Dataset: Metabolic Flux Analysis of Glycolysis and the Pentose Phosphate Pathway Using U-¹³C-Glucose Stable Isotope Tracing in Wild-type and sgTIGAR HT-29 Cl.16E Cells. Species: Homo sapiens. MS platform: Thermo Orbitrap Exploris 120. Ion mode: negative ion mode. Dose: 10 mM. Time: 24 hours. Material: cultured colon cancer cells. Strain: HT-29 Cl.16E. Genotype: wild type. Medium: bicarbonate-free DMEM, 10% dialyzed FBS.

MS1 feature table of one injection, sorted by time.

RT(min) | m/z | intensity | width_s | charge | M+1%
6.27 | 278.8717 | 3.0e5 | 4 | - | -
6.28 | 641.0906 | 2.6e5 | 60 | - | -
6.28 | 168.9894 | 9.1e5 | 21 | - | -
6.28 | 203.0297 | 2.3e5 | 4 | - | -
6.28 | 197.0398 | 5.2e5 | 1 | - | -
6.28 | 542.4596 | 2.4e5 | 1 | 1 | 40
6.28 | 631.9555 | 2.4e5 | 6 | - | -
6.28 | 549.9399 | 2.2e5 | 6 | - | -
6.29 | 556.9633 | 3.0e5 | 7 | - | -
6.29 | 87.0087 | 2.9e5 | 10 | - | -
6.30 | 173.0092 | 3.7e5 | 11 | - | -
6.31 | 197.0398 | 8.4e5 | 2 | - | -
6.31 | 116.0256 | 4.0e5 | 6 | - | -
6.32 | 427.0872 | 2.0e6 | 3 | 1 | 38
6.32 | 429.0940 | 1.8e6 | 3 | - | -
6.32 | 136.0243 | 1.0e6 | 1 | - | -
6.32 | 432.1040 | 7.1e5 | 3 | 1 | 9
6.32 | 247.0572 | 6.2e5 | 3 | - | -
6.32 | 235.0668 | 4.5e5 | 3 | - | -
6.32 | 237.0735 | 2.9e5 | 2 | - | -
6.32 | 341.0765 | 2.9e5 | 2 | - | -
6.32 | 254.0808 | 2.2e5 | 3 | - | -
6.32 | 229.0466 | 1.5e6 | 3 | 1 | 13
6.32 | 338.0665 | 1.2e6 | 2 | 1 | 17
6.32 | 133.0143 | 7.6e5 | 4 | - | -
6.32 | 343.0831 | 6.3e5 | 2 | 1 | 28
6.32 | 342.0797 | 5.7e5 | 2 | - | -
6.32 | 187.9957 | 3.9e5 | 1 | - | -
6.32 | 92.0345 | 3.2e5 | 13 | - | -
6.32 | 254.9912 | 2.7e5 | 2 | - | -
6.32 | 253.0774 | 2.6e5 | 2 | - | -
6.32 | 452.0793 | 2.5e5 | 4 | - | -
6.32 | 261.0113 | 1.1e6 | 3 | - | -
6.32 | 340.0730 | 6.1e5 | 2 | - | -
6.32 | 236.0701 | 5.3e5 | 3 | - | -
6.32 | 232.0567 | 3.0e5 | 3 | - | -
6.32 | 234.0634 | 2.7e5 | 3 | - | -
6.32 | 447.0626 | 2.6e5 | 4 | - | -
6.32 | 449.0693 | 2.2e5 | 3 | 1 | 38
6.33 | 196.0365 | 1.9e6 | 6 | - | -
6.33 | 391.0502 | 3.5e5 | 2 | 1 | 26
6.33 | 233.0601 | 3.0e5 | 3 | - | -
6.33 | 390.0468 | 2.6e5 | 3 | - | -
6.33 | 129.0194 | 2.1e5 | 9 | - | -
6.33 | 195.0331 | 1.7e6 | 10 | - | -
6.33 | 113.0155 | 7.7e5 | 8 | - | -
6.33 | 112.0122 | 7.6e5 | 8 | - | -
6.33 | 386.0334 | 5.3e5 | 2 | 1 | 19
6.33 | 388.0400 | 3.7e5 | 2 | - | -
6.33 | 175.0159 | 2.5e5 | 8 | - | -
6.34 | 114.0189 | 6.1e5 | 10 | - | -
6.34 | 294.9934 | 2.7e5 | 6 | - | -
6.35 | 196.0365 | 1.9e6 | 5 | - | -
6.35 | 96.9696 | 8.0e5 | 10 | - | -
6.35 | 197.0398 | 1.3e6 | 2 | - | -
6.36 | 303.0835 | 4.7e5 | 3 | 1 | 17
6.36 | 305.0902 | 5.0e5 | 3 | - | -
6.37 | 136.0243 | 1.2e6 | 4 | - | -
6.37 | 78.9591 | 9.7e5 | 2 | - | -
6.37 | 187.9957 | 6.9e5 | 4 | - | -
6.37 | 317.0991 | 5.0e5 | 3 | 1 | 12
6.37 | 88.9880 | 4.6e5 | 8 | - | -
6.38 | 266.0896 | 2.2e5 | 3 | - | -
6.38 | 195.0331 | 1.2e6 | 2 | - | -
6.38 | 269.0997 | 2.9e5 | 2 | - | -
6.39 | 137.0277 | 1.4e6 | 15 | - | -
6.39 | 268.0964 | 2.3e5 | 3 | - | -
6.39 | 261.0729 | 1.3e6 | 3 | 1 | 11
6.39 | 133.0143 | 8.6e5 | 5 | - | -
6.39 | 359.0781 | 2.3e5 | 2 | 1 | 23
6.40 | 354.0613 | 4.4e5 | 2 | 1 | 14
6.40 | 275.0885 | 2.3e5 | 3 | 1 | 15
6.40 | 356.0680 | 2.1e5 | 2 | - | -
6.41 | 272.8832 | 3.1e5 | 9 | - | -
6.42 | 271.0572 | 5.3e5 | 3 | 1 | 12
6.42 | 407.0277 | 3.2e5 | 3 | 1 | 40
6.42 | 410.0378 | 2.9e5 | 4 | - | -
6.42 | 116.9286 | 7.4e5 | 2 | - | -
6.42 | 402.0109 | 3.5e5 | 3 | 1 | 13
6.42 | 409.0345 | 2.5e5 | 4 | - | -
6.43 | 194.9059 | 1.9e6 | 12 | - | -
6.43 | 616.1103 | 4.1e5 | 3 | - | -
6.43 | 615.1068 | 3.4e5 | 3 | - | -
6.43 | 195.9058 | 3.0e5 | 11 | - | -
6.43 | 92.0345 | 2.7e5 | 2 | - | -
6.43 | 617.1136 | 2.8e5 | 3 | 1 | 56
6.43 | 610.0901 | 2.1e5 | 3 | 1 | 17
6.44 | 146.9660 | 7.2e5 | 7 | - | -
6.44 | 78.9591 | 6.6e5 | 5 | - | -
6.44 | 141.0170 | 1.7e6 | 14 | - | -
6.44 | 116.9286 | 7.5e5 | 3 | - | -
6.46 | 134.8947 | 4.3e5 | 14 | - | -
6.46 | 136.0243 | 9.6e5 | 2 | - | -
6.46 | 191.0197 | 1.9e6 | 1 | - | -
6.46 | 195.0331 | 1.7e6 | 2 | - | -
6.46 | 92.0345 | 3.0e5 | 2 | - | -
6.47 | 630.0538 | 4.5e5 | 3 | 1 | 58
6.47 | 742.0684 | 3.0e5 | 3 | - | -
6.47 | 752.1018 | 1.3e6 | 3 | 1 | 68
6.47 | 96.9696 | 5.5e5 | 17 | - | -
6.47 | 774.0839 | 3.0e5 | 3 | 1 | 75
6.48 | 747.0852 | 8.9e5 | 3 | 1 | 23
6.48 | 168.9894 | 7.9e5 | 5 | - | -
6.48 | 78.9591 | 4.9e5 | 1 | - | -
6.48 | 625.0370 | 3.0e5 | 3 | 1 | 21
6.48 | 769.0670 | 2.4e5 | 3 | 1 | 26
6.48 | 111.0088 | 8.4e5 | 1 | - | -
6.49 | 136.0245 | 8.1e5 | 3 | - | -
6.49 | 179.0293 | 2.7e5 | 2 | - | -
6.49 | 133.0143 | 6.1e5 | 5 | - | -
6.49 | 143.9915 | 2.5e5 | 8 | - | -
6.50 | 111.0088 | 1.7e6 | 1 | - | -
6.50 | 192.0231 | 5.0e5 | 3 | - | -
6.51 | 112.0122 | 1.6e6 | 2 | - | -
6.52 | 178.0259 | 1.2e6 | 1 | - | -
6.52 | 134.0361 | 5.4e5 | 2 | - | -
6.52 | 168.9894 | 7.8e5 | 2 | - | -
6.52 | 172.0094 | 2.4e5 | 2 | - | -
6.53 | 135.0121 | 2.8e5 | 3 | - | -
6.53 | 301.0137 | 2.0e6 | 3 | 1 | 8
6.53 | 299.0069 | 1.3e6 | 3 | - | -
6.53 | 178.0259 | 1.2e6 | 7 | - | -
6.53 | 179.0293 | 1.2e6 | 3 | - | -
6.53 | 297.0002 | 1.1e6 | 3 | - | -
6.53 | 177.0226 | 6.8e5 | 4 | - | -
6.53 | 89.0154 | 6.4e5 | 11 | - | -
6.53 | 342.0572 | 5.8e5 | 3 | - | -
6.53 | 89.0429 | 5.4e5 | 4 | - | -
6.53 | 300.0171 | 5.0e5 | 2 | - | -
6.53 | 343.0606 | 4.7e5 | 4 | - | -
6.53 | 293.9971 | 3.3e5 | 3 | - | -
6.53 | 298.0105 | 3.0e5 | 2 | - | -
6.53 | 378.9910 | 2.8e5 | 2 | - | -
6.53 | 339.0471 | 2.8e5 | 3 | - | -
6.53 | 188.9683 | 2.6e5 | 3 | - | -
6.54 | 141.0170 | 1.3e6 | 9 | - | -
6.54 | 134.0361 | 5.8e5 | 5 | - | -
6.54 | 175.0159 | 4.9e5 | 4 | - | -
6.54 | 298.0037 | 4.4e5 | 4 | - | -
6.54 | 91.0504 | 3.1e5 | 54 | - | -
6.54 | 377.9877 | 2.6e5 | 3 | - | -
6.54 | 296.0039 | 2.3e5 | 4 | - | -
6.54 | 299.0139 | 5.3e5 | 4 | - | -
6.55 | 294.9934 | 9.3e5 | 4 | - | -
6.55 | 534.9521 | 4.8e5 | 4 | - | -
6.55 | 504.9432 | 3.8e5 | 4 | - | -
6.55 | 341.0538 | 3.1e5 | 3 | - | -
6.55 | 203.0230 | 3.1e5 | 3 | - | -
6.55 | 337.0405 | 2.4e5 | 4 | - | -
6.55 | 255.9751 | 1.3e6 | 6 | - | -
6.55 | 217.0031 | 1.1e6 | 7 | 1 | 8
6.55 | 114.0301 | 9.7e5 | 2 | - | -
6.55 | 509.9600 | 8.5e5 | 4 | 1 | 45
6.55 | 594.9607 | 5.1e5 | 5 | 1 | 15
6.55 | 251.9617 | 3.0e5 | 5 | - | -
6.55 | 757.9538 | 2.9e5 | 2 | 2 | 54
6.55 | 591.9507 | 2.5e5 | 4 | - | -
6.55 | 509.9478 | 2.1e5 | 4 | - | -
6.56 | 410.0184 | 1.8e6 | 6 | - | -
6.56 | 78.9591 | 1.7e6 | 3 | - | -
6.56 | 397.9201 | 1.7e6 | 6 | - | -
6.56 | 512.9701 | 1.7e6 | 5 | - | -
6.56 | 408.0117 | 1.2e6 | 6 | - | -
6.56 | 254.4701 | 7.9e5 | 4 | - | -
6.56 | 500.4679 | 6.2e5 | 2 | - | -
6.56 | 111.0200 | 6.0e5 | 6 | - | -
6.56 | 73.0295 | 5.8e5 | 2 | - | -
6.56 | 486.9747 | 3.9e5 | 5 | - | -
6.56 | 534.9394 | 3.7e5 | 4 | - | -
6.56 | 533.9487 | 3.3e5 | 4 | - | -
6.56 | 202.0263 | 3.3e5 | 6 | 1 | 23
6.56 | 533.9360 | 3.2e5 | 4 | - | -
6.56 | 499.9660 | 2.9e5 | 5 | - | -
6.56 | 112.0234 | 2.6e5 | 4 | - | -
6.56 | 616.9422 | 2.4e5 | 5 | - | -
6.56 | 497.9593 | 2.3e5 | 3 | 2 | 30
6.56 | 235.9737 | 2.2e5 | 11 | - | -
6.56 | 768.4447 | 2.2e5 | 3 | - | -
6.56 | 511.4594 | 2.2e5 | 3 | - | -
6.56 | 117.0194 | 1.3e6 | 3 | - | -
6.56 | 255.4734 | 1.0e6 | 5 | - | -
6.56 | 564.9519 | 7.2e5 | 5 | 1 | 30
6.56 | 113.0267 | 5.4e5 | 3 | - | -
6.56 | 512.9575 | 4.0e5 | 4 | - | -
6.56 | 593.9576 | 3.2e5 | 5 | - | -
6.56 | 569.9686 | 1.5e6 | 5 | - | -
6.56 | 511.9667 | 1.1e6 | 5 | - | -
6.56 | 114.0301 | 9.0e5 | 2 | - | -
6.56 | 402.9949 | 5.1e5 | 5 | - | -
6.56 | 254.9717 | 4.4e5 | 6 | - | -
6.57 | 415.9307 | 1.1e6 | 5 | 1 | 15
6.57 | 570.9717 | 9.9e5 | 5 | - | -
6.57 | 501.4712 | 6.0e5 | 3 | 2 | 77
6.57 | 500.9695 | 4.5e5 | 4 | - | -
6.57 | 399.9176 | 2.6e5 | 4 | - | -
6.57 | 409.0151 | 6.3e5 | 6 | - | -
6.57 | 203.0231 | 3.8e5 | 4 | - | -
6.58 | 113.0268 | 5.4e5 | 2 | - | -
6.58 | 574.9753 | 4.1e5 | 5 | - | -
6.58 | 398.9209 | 2.4e5 | 5 | - | -
6.58 | 531.9418 | 2.3e5 | 5 | - | -
6.58 | 88.0404 | 2.3e5 | 41 | - | -
6.58 | 192.0231 | 8.5e5 | 2 | - | -
6.58 | 179.0293 | 7.7e5 | 2 | - | -
6.58 | 177.0225 | 4.3e5 | 1 | - | -
6.59 | 256.9738 | 2.4e5 | 4 | - | -
6.59 | 256.4758 | 2.4e5 | 5 | - | -
6.60 | 157.0143 | 5.8e5 | 3 | - | -
6.60 | 92.0345 | 3.3e5 | 12 | - | -
6.60 | 112.0123 | 2.0e6 | 1 | - | -
6.60 | 175.0164 | 6.5e5 | 1 | - | -
6.60 | 130.9986 | 2.4e5 | 6 | - | -
6.60 | 175.0248 | 8.4e5 | 3 | - | -
6.60 | 564.0576 | 5.2e5 | 4 | 2 | 60
6.60 | 88.0121 | 4.7e5 | 6 | - | -
6.60 | 132.0294 | 3.9e5 | 5 | - | -
6.61 | 90.0188 | 1.0e6 | 7 | - | -
6.61 | 88.0396 | 4.1e5 | 6 | - | -
6.61 | 199.0441 | 3.3e5 | 11 | - | -
6.61 | 179.0293 | 1.4e6 | 3 | - | -
6.61 | 203.0866 | 9.6e5 | 7 | - | -
6.61 | 112.0517 | 7.5e5 | 23 | - | -
6.61 | 177.0226 | 7.3e5 | 5 | - | -
6.61 | 136.0243 | 6.9e5 | 5 | - | -
6.61 | 565.0608 | 5.2e5 | 3 | 2 | 64
6.61 | 644.1645 | 4.3e5 | 6 | - | -
6.61 | 313.1001 | 3.4e5 | 4 | - | -
6.61 | 562.5524 | 2.8e5 | 4 | 2 | 92
6.61 | 131.0261 | 2.3e5 | 8 | - | -
6.62 | 306.0767 | 1.1e6 | 4 | - | -
6.62 | 308.0739 | 1.0e6 | 4 | - | -
6.62 | 342.0622 | 5.2e5 | 3 | - | -
6.62 | 561.5490 | 2.3e5 | 2 | 2 | 108
6.62 | 304.0610 | 1.5e6 | 4 | - | -
6.62 | 309.0773 | 9.6e5 | 4 | - | -
6.62 | 306.0674 | 9.5e5 | 4 | - | -
6.62 | 175.0158 | 7.4e5 | 4 | - | -
6.62 | 340.0553 | 7.4e5 | 3 | 1 | 35
6.62 | 279.1123 | 5.9e5 | 3 | - | -
6.62 | 643.1608 | 5.5e5 | 6 | - | -
6.62 | 128.0353 | 5.0e5 | 6 | - | -
6.62 | 254.0783 | 4.3e5 | 4 | - | -
6.62 | 129.0194 | 4.0e5 | 7 | - | -
6.62 | 345.0720 | 3.5e5 | 3 | - | -
6.62 | 566.0634 | 2.9e5 | 1 | 2 | 93
6.62 | 256.0850 | 2.6e5 | 3 | - | -
6.62 | 875.1497 | 2.3e5 | 4 | - | -
6.63 | 272.0888 | 2.0e6 | 4 | 1 | 19
6.63 | 277.1056 | 1.5e6 | 3 | 1 | 30
6.63 | 274.0956 | 1.3e6 | 3 | - | -
6.63 | 276.1022 | 1.2e6 | 4 | - | -
6.63 | 168.9894 | 9.4e5 | 9 | - | -
6.63 | 635.1338 | 9.3e5 | 6 | - | -
6.63 | 311.0935 | 7.2e5 | 3 | 1 | 34
6.63 | 133.0328 | 5.5e5 | 10 | - | -
6.63 | 275.0989 | 5.5e5 | 4 | - | -
6.63 | 311.0838 | 5.1e5 | 3 | - | -
6.63 | 85.0295 | 3.6e5 | 8 | - | -
6.63 | 259.0951 | 3.2e5 | 4 | - | -
6.63 | 299.0736 | 2.4e5 | 2 | - | -
6.63 | 133.0521 | 2.3e5 | 3 | - | -
6.63 | 202.0788 | 1.9e6 | 7 | 1 | 19
6.63 | 338.0487 | 1.1e6 | 4 | - | -
6.63 | 343.0655 | 7.1e5 | 3 | 1 | 31
6.63 | 143.0462 | 6.3e5 | 3 | - | -
6.63 | 130.0421 | 3.0e5 | 3 | - | -
6.63 | 298.5718 | 2.9e5 | 2 | - | -
6.63 | 624.1753 | 2.5e5 | 5 | - | -
6.63 | 258.0917 | 2.4e5 | 3 | - | -
6.63 | 319.5714 | 2.1e5 | 3 | 2 | 59
6.63 | 95.0251 | 2.1e5 | 4 | - | -
6.64 | 173.0092 | 9.6e5 | 6 | - | -
6.64 | 281.0375 | 9.5e5 | 5 | - | -
6.64 | 633.1268 | 9.0e5 | 5 | - | -
6.64 | 87.0087 | 8.5e5 | 6 | - | -
6.64 | 625.1931 | 7.2e5 | 4 | - | -
6.64 | 134.0361 | 7.0e5 | 4 | - | -
6.64 | 310.5818 | 4.3e5 | 3 | - | -
6.64 | 176.0192 | 3.1e5 | 10 | - | -
6.64 | 86.0328 | 2.9e5 | 5 | - | -
6.64 | 312.0868 | 2.8e5 | 3 | - | -
6.64 | 299.5752 | 2.4e5 | 4 | - | -
6.64 | 318.0663 | 2.1e5 | 3 | - | -
6.64 | 297.0668 | 2.1e5 | 4 | - | -
6.64 | 201.0255 | 1.1e6 | 1 | - | -
6.64 | 201.0709 | 5.4e5 | 6 | - | -
6.65 | 639.1474 | 1.1e6 | 6 | - | -
6.65 | 134.0087 | 2.3e5 | 11 | - | -
6.65 | 640.1506 | 1.4e6 | 6 | 1 | 47
6.65 | 636.1368 | 5.5e5 | 6 | - | -
6.65 | 634.1298 | 2.8e5 | 4 | - | -
6.65 | 645.1676 | 2.4e5 | 6 | 1 | 50
6.65 | 642.1575 | 7.8e5 | 6 | - | -
6.66 | 637.1404 | 1.1e6 | 6 | - | -
6.66 | 671.0790 | 2.7e5 | 3 | - | -
6.66 | 673.0861 | 2.6e5 | 3 | - | -
6.66 | 279.0218 | 2.4e5 | 3 | - | -
6.66 | 669.0724 | 2.2e5 | 3 | 1 | 58
6.66 | 112.0122 | 1.9e6 | 2 | - | -
6.66 | 638.1436 | 1.3e6 | 6 | - | -
6.66 | 659.1223 | 3.6e5 | 4 | - | -
6.66 | 672.0819 | 2.9e5 | 3 | - | -
6.66 | 674.0886 | 2.6e5 | 3 | - | -
6.66 | 655.1077 | 2.5e5 | 3 | 1 | 61
6.66 | 335.5370 | 2.1e5 | 3 | - | -
6.67 | 662.1326 | 3.6e5 | 4 | 1 | 52
6.67 | 661.1292 | 2.6e5 | 4 | - | -
6.67 | 675.0916 | 2.2e5 | 3 | - | -
6.67 | 87.0087 | 5.5e5 | 2 | - | -
6.67 | 130.0874 | 3.0e5 | 45 | - | -
6.67 | 658.1177 | 2.7e5 | 2 | - | -
6.68 | 660.1254 | 3.7e5 | 4 | - | -
6.68 | 657.1153 | 2.9e5 | 4 | - | -
6.69 | 112.0122 | 1.2e6 | 2 | - | -
6.69 | 447.0339 | 7.2e5 | 4 | - | -
6.69 | 168.9894 | 8.8e5 | 11 | - | -
6.69 | 448.0373 | 7.5e5 | 4 | - | -
6.69 | 449.0407 | 6.0e5 | 4 | 1 | 46
6.69 | 442.0171 | 5.1e5 | 4 | 1 | 14
6.70 | 92.0345 | 2.9e5 | 6 | - | -
6.70 | 78.9590 | 7.9e5 | 3 | - | -
6.71 | 189.0405 | 6.0e5 | 3 | 1 | 9
6.74 | 191.0197 | 1.3e6 | 1 | - | -
6.74 | 141.0170 | 1.7e6 | 5 | - | -
6.74 | 146.9660 | 7.3e5 | 4 | - | -
6.74 | 272.8832 | 2.9e5 | 5 | - | -
6.75 | 194.9059 | 1.8e6 | 5 | - | -
6.76 | 195.9058 | 2.8e5 | 5 | - | -
6.76 | 96.9696 | 3.3e5 | 2 | - | -
6.78 | 177.0225 | 2.5e5 | 2 | - | -
6.78 | 134.8947 | 4.2e5 | 9 | - | -
6.79 | 194.0298 | 2.0e6 | 2 | - | -
6.79 | 114.0189 | 1.4e6 | 4 | - | -
6.79 | 295.9845 | 1.1e6 | 3 | - | -
6.79 | 659.0199 | 3.9e5 | 5 | - | -
6.79 | 87.0087 | 3.3e5 | 4 | - | -
6.79 | 317.9664 | 3.3e5 | 3 | - | -
6.79 | 134.0361 | 2.4e5 | 4 | - | -
6.79 | 112.0122 | 1.1e6 | 4 | - | -
6.79 | 173.0092 | 4.7e5 | 4 | - | -
6.79 | 118.0412 | 4.0e5 | 4 | - | -
6.79 | 584.0438 | 2.7e5 | 3 | - | -
6.79 | 612.0459 | 9.6e5 | 4 | - | -
6.79 | 636.0345 | 9.6e5 | 4 | - | -
6.79 | 300.0103 | 6.1e5 | 3 | - | -
6.79 | 202.0788 | 5.4e5 | 5 | - | -
6.79 | 90.0188 | 3.2e5 | 4 | - | -
6.79 | 290.9677 | 2.1e5 | 4 | - | -
6.79 | 133.0328 | 2.0e5 | 4 | - | -
6.80 | 615.0560 | 1.6e6 | 4 | 1 | 7
6.80 | 411.0218 | 1.3e6 | 4 | 1 | 5
6.80 | 113.0155 | 1.2e6 | 4 | - | -
6.80 | 410.0184 | 1.0e6 | 4 | - | -
6.80 | 408.0117 | 7.5e5 | 4 | - | -
6.80 | 589.0607 | 7.5e5 | 3 | - | -
6.80 | 294.9934 | 5.6e5 | 3 | 1 | 9
6.80 | 299.0069 | 3.6e5 | 3 | - | -
6.80 | 297.0002 | 3.6e5 | 4 | - | -
6.80 | 625.5453 | 2.6e5 | 3 | 2 | 56
6.80 | 624.5420 | 2.3e5 | 3 | 2 | 79
6.80 | 194.0298 | 1.6e6 | 2 | - | -
6.80 | 614.0526 | 1.4e6 | 4 | - | -
6.80 | 192.0231 | 6.5e5 | 2 | - | -
6.80 | 613.0493 | 6.3e5 | 4 | - | -
6.80 | 78.9590 | 5.4e5 | 4 | - | -
6.80 | 301.0137 | 4.6e5 | 3 | 1 | 9
6.80 | 409.0151 | 4.0e5 | 4 | - | -
6.80 | 607.0293 | 3.8e5 | 4 | 1 | 18
6.80 | 175.0159 | 3.7e5 | 4 | - | -
6.80 | 203.0866 | 3.0e5 | 4 | - | -
6.80 | 92.0345 | 2.8e5 | 14 | - | -
6.81 | 637.0380 | 1.1e6 | 5 | 1 | 8
6.81 | 634.0278 | 6.6e5 | 5 | - | -
6.81 | 635.0314 | 4.9e5 | 4 | 2 | 47
6.81 | 658.0165 | 3.5e5 | 5 | - | -
6.81 | 402.9948 | 2.9e5 | 4 | - | -
6.81 | 629.0106 | 2.6e5 | 4 | - | -
6.81 | 636.5360 | 2.1e5 | 3 | - | -
6.81 | 178.0259 | 6.9e5 | 4 | - | -
6.81 | 179.0293 | 6.3e5 | 3 | - | -
6.81 | 89.0429 | 3.1e5 | 4 | - | -
6.81 | 656.0098 | 2.2e5 | 5 | - | -
6.82 | 133.0143 | 5.2e5 | 6 | - | -
6.83 | 112.0517 | 5.7e5 | 126 | - | -
6.84 | 194.9058 | 1.9e6 | 14 | - | -
6.84 | 116.9286 | 7.7e5 | 10 | - | -
6.84 | 134.8947 | 4.5e5 | 7 | - | -
6.84 | 141.0170 | 1.8e6 | 6 | - | -
6.84 | 272.8832 | 2.8e5 | 13 | - | -
6.85 | 116.9286 | 7.6e5 | 3 | - | -
6.86 | 78.9590 | 4.4e5 | 2 | - | -
6.88 | 481.0038 | 3.3e5 | 8 | - | -
6.88 | 480.0005 | 2.9e5 | 7 | - | -
6.88 | 141.0169 | 2.0e6 | 2 | - | -
6.89 | 96.9696 | 2.7e5 | 2 | - | -
6.89 | 478.9971 | 7.9e5 | 8 | - | -
6.89 | 78.9590 | 3.9e5 | 2 | - | -
6.89 | 500.9791 | 2.6e5 | 7 | - | -
6.90 | 477.9938 | 5.7e5 | 8 | - | -
6.90 | 500.9664 | 2.4e5 | 8 | 1 | 46
